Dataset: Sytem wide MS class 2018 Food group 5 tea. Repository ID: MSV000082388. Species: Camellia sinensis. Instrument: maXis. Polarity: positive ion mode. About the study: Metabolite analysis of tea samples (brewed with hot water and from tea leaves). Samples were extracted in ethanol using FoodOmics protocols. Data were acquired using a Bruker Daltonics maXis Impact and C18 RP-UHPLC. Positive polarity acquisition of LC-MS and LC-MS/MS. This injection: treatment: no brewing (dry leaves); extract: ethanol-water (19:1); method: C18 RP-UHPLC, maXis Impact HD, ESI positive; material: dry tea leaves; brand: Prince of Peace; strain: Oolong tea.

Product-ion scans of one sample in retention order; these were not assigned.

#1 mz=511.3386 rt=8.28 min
mass = [509.2788,511.3403]
y = [49,1000]

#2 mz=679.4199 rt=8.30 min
mass = [184.0733,185.0742,619.3976,620.4006,637.4211,677.4469,679.4178]
y = [208,39,252,87,37,91,1000]

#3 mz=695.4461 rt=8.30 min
mass = [184.0687,313.2711,467.3719,493.3259,593.3822,594.3849,595.3940,693.4355,695.4493]
y = [50,42,44,70,503,166,100,592,1000]

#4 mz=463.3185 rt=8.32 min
mass = [309.1523,463.3192]
y = [39,1000]

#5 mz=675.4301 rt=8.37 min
mass = [490.2878,603.3675,604.3806,675.4305]
y = [93,154,66,1000]

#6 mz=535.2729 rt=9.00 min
mass = [149.0549,229.1585,230.1622,273.1864,331.1877,333.2025,535.2719]
y = [175,192,338,269,854,306,1000]

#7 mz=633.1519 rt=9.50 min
mass = [633.1497]
y = [1000]

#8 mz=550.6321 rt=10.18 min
mass = [298.3471,550.6293]
y = [41,1000]

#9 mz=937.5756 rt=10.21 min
mass = [681.3362,682.3463,937.5864]
y = [89,46,1000]

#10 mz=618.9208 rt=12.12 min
mass = [237.9821,295.8971,393.9719,455.9863,475.9928,477.9872,540.0061,558.0233,615.5829,616.5858]
y = [126,236,176,110,149,284,677,224,1000,617]

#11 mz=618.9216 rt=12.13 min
mass = [317.8737,331.9527,351.9582,386.9678,393.9714,413.9755,415.9742,455.9850,476.0060,477.9889,540.0073,541.0145,558.0176,615.5844,616.5866]
y = [170,235,205,151,280,241,166,310,166,661,985,228,401,1000,920]

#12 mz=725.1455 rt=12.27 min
mass = [295.8958,317.8802,325.9459,368.9394,393.9332,685.4416,709.4691,709.8102,710.1467,710.4857,725.1469]
y = [83,73,51,69,52,88,83,111,69,70,1000]

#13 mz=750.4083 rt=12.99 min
mass = [295.8988,317.8831,368.9514,476.9283,709.3804,710.3828,711.3790,712.3843]
y = [61,60,84,54,1000,442,435,203]

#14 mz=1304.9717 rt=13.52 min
mass = [622.0321,701.9598,702.9590,703.9602,704.9622,711.9554,1304.9766]
y = [112,1000,191,466,73,98,106]

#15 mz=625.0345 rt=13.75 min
mass = [393.9707,455.9877,475.9932,477.9885,540.0057,558.0159,622.0292,623.0316]
y = [22,20,27,40,112,37,1000,177]

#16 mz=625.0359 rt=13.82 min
mass = [393.9705,455.9863,475.9928,477.9887,540.0067,558.0163,622.0290,623.0318]
y = [25,22,28,40,116,41,1000,176]

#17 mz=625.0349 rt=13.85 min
mass = [455.9881,475.9939,477.9885,540.0061,558.0172,622.0288,623.0317]
y = [21,23,47,109,42,1000,165]

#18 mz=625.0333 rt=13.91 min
mass = [393.9704,455.9876,475.9917,477.9891,540.0060,558.0167,622.0291,623.0313]
y = [26,20,25,48,126,43,1000,176]
